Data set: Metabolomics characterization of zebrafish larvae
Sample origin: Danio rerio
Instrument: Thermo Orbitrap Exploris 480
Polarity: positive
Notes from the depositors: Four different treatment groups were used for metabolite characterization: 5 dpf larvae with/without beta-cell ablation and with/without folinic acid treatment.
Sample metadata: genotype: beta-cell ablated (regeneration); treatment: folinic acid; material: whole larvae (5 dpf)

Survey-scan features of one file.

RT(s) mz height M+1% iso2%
152 188.128 9.0e4 - -
152 262.101 8.1e4 - -
153 358.089 7.8e5 14 -
153 884.537 7.6e5 - -
153 339.264 2.1e5 - -
153 862.631 2.0e5 66 -
153 600.468 1.9e5 - -
153 556.442 1.9e5 - -
153 251.139 1.6e5 - -
153 342.118 1.6e5 - -
153 135.055 1.3e5 - -
153 324.993 1.2e5 - -
153 820.588 1.1e5 - -
153 438.379 1.0e5 - -
153 857.517 7.4e5 49 -
153 786.601 5.4e5 51 -
153 822.528 5.2e5 50 -
153 780.554 2.6e5 45 -
153 113.096 2.6e5 - -
153 650.522 2.0e5 - -
153 537.536 2.0e5 - -
153 350.327 1.8e5 - -
153 518.333 1.7e5 - -
153 100.063 1.6e5 - -
153 484.374 1.4e5 - -
153 792.553 1.3e5 - -
153 247.154 1.1e5 - -
153 294.137 1.1e5 - -
153 747.572 1.1e5 - -
153 782.568 1.0e5 - -
153 889.652 1.0e5 - -
153 801.620 8.9e4 78 -
153 482.301 8.4e4 - -
153 97.172 8.0e4 - -
154 326.254 6.8e5 14 -
154 774.600 2.5e5 45 -
154 183.101 1.7e5 - -
154 210.102 1.6e5 - -
154 750.537 1.4e5 35 -
154 746.607 9.0e4 - -
154 394.353 8.9e4 - -
154 614.483 8.7e4 - -
155 257.222 6.7e5 17 -
155 784.584 1.6e5 50 -
155 202.180 1.6e5 - -
155 370.280 1.3e5 - -
155 526.432 1.1e5 - -
155 688.521 9.6e4 - -
155 568.312 9.3e4 - -
155 325.249 4.7e5 - -
155 649.519 4.6e5 - -
155 240.196 3.0e5 - -
155 345.221 2.2e5 - -
155 788.656 1.7e5 - -
155 860.539 1.7e5 - -
155 242.211 1.4e5 - -
155 228.079 1.3e5 - -
155 84.510 1.2e5 - -
155 258.206 1.1e5 - -
155 562.359 1.1e5 - -
155 182.154 8.4e4 - -
156 758.570 5.3e5 59 -
156 265.253 3.6e5 - -
156 224.038 2.5e5 - -
156 611.504 2.0e5 44 -
156 478.161 1.8e5 - -
156 663.454 1.1e5 - -
156 637.519 8.8e4 - -
156 414.306 8.0e4 - -
157 188.082 6.9e5 11 -
157 354.337 4.1e5 27 -
157 732.553 2.4e5 52 -
157 355.070 2.3e5 34 -
157 748.586 1.5e5 - -
157 470.358 1.5e5 - -
157 204.105 9.1e4 - -
157 848.541 8.8e4 - -
157 137.071 7.5e5 - -
157 566.336 6.8e5 37 -
157 888.560 4.4e5 48 -
157 266.106 3.2e5 - -
157 581.240 2.5e5 57 -
157 746.569 2.3e5 - -
157 215.128 1.4e5 - -
157 95.086 1.2e5 - -
157 149.023 1.1e5 - -
157 486.379 1.1e5 - -
157 871.532 9.9e4 - -
157 161.096 8.1e4 - -
157 408.115 8.0e4 - -
157 81.619 7.9e4 - -
158 599.503 4.1e5 39 -
158 556.174 3.9e5 29 -
158 859.531 2.5e5 - -
158 87.625 2.3e5 - -
158 211.133 2.2e5 - -
158 720.556 1.7e5 45 -
158 270.279 1.4e5 - -
158 247.242 1.4e5 - -
158 343.205 1.1e5 - -
158 706.540 1.1e5 - -
158 346.259 1.0e5 - -
158 331.129 9.5e4 - -
158 276.181 9.0e4 - -
158 510.032 9.0e4 - -
158 141.091 8.9e4 - -
158 630.318 8.1e4 - -
159 346.332 3.4e5 - -
159 188.165 1.9e5 - -
159 315.228 1.5e5 - -
159 92.950 1.3e5 - -
159 554.238 1.2e5 - -
159 609.271 1.1e5 - -
159 760.514 8.9e4 - -
159 169.076 8.8e4 - -
159 286.225 8.8e4 - -
159 271.119 8.7e4 - -
159 387.079 6.0e5 14 -
159 311.233 4.6e5 27 -
159 295.211 1.4e5 - -
159 270.206 1.2e5 - -
159 336.253 1.1e5 - -
159 479.345 1.1e5 - -
159 474.075 1.0e5 - -
160 456.344 2.1e5 - -
160 156.077 8.1e4 - -
161 211.169 1.9e5 - -
161 100.287 1.6e5 - -
161 302.132 1.6e5 - -
161 352.091 1.4e5 - -
161 347.335 1.1e5 - -
161 391.342 1.1e5 - -
161 300.117 9.9e4 - -
161 680.480 9.0e4 - -
161 834.716 9.0e4 - -
161 341.153 8.3e4 - -
161 227.164 8.2e4 - -
162 364.342 7.3e5 23 -
162 279.170 4.6e5 - -
162 347.316 4.0e5 21 -
162 766.562 3.9e5 60 -
162 878.575 3.5e5 48 -
162 198.185 3.4e5 - -
162 408.369 2.8e5 37 -
162 450.270 2.5e5 - -
162 852.560 2.4e5 50 -
162 575.504 2.2e5 34 -
162 92.950 2.1e5 - -
162 613.640 2.1e5 - -
162 862.559 2.0e5 44 -
162 452.395 2.0e5 - -
162 356.265 1.9e5 - -
162 601.519 1.8e5 35 -
162 222.052 1.6e5 - -
162 303.290 1.3e5 - -
162 144.138 1.3e5 - -
162 240.144 1.2e5 - -
162 890.573 1.2e5 - -
162 212.068 1.2e5 - -
162 496.421 1.1e5 - -
162 400.291 1.0e5 - -
162 861.547 9.8e4 - -
162 328.197 9.8e4 - -
162 415.233 9.5e4 - -
162 210.185 9.3e4 - -
162 806.694 4.3e5 - -
162 266.033 3.5e5 - -
162 209.154 2.3e5 - -
162 284.170 1.9e5 - -
162 540.199 1.4e5 - -
162 235.133 1.0e5 - -
162 587.388 9.3e4 67 -
162 180.175 8.3e4 - -
163 169.043 6.6e5 8 -
163 386.117 5.8e5 24 -
163 191.081 1.6e5 - -
163 344.073 1.2e5 - -
163 338.163 1.1e5 - -
163 609.903 9.6e4 - -
163 285.199 9.1e4 - -
163 273.135 8.5e4 - -
164 319.140 4.9e5 12 -
164 526.244 2.0e5 34 -
164 297.217 1.7e5 - -
164 327.232 1.5e5 - -
164 381.118 1.0e5 - -
164 372.223 9.6e4 - -
164 293.186 9.2e4 - -
164 376.233 8.2e4 - -
164 442.328 4.1e5 24 -
164 631.414 2.4e5 55 -
164 301.212 2.3e5 - -
164 411.126 1.5e5 - -
164 135.102 1.1e5 - -
164 436.254 1.1e5 - -
164 416.253 1.1e5 - -
164 314.179 1.0e5 - -
165 146.980 5.7e5 - -
165 272.132 3.6e5 - -
165 805.690 3.1e5 - -
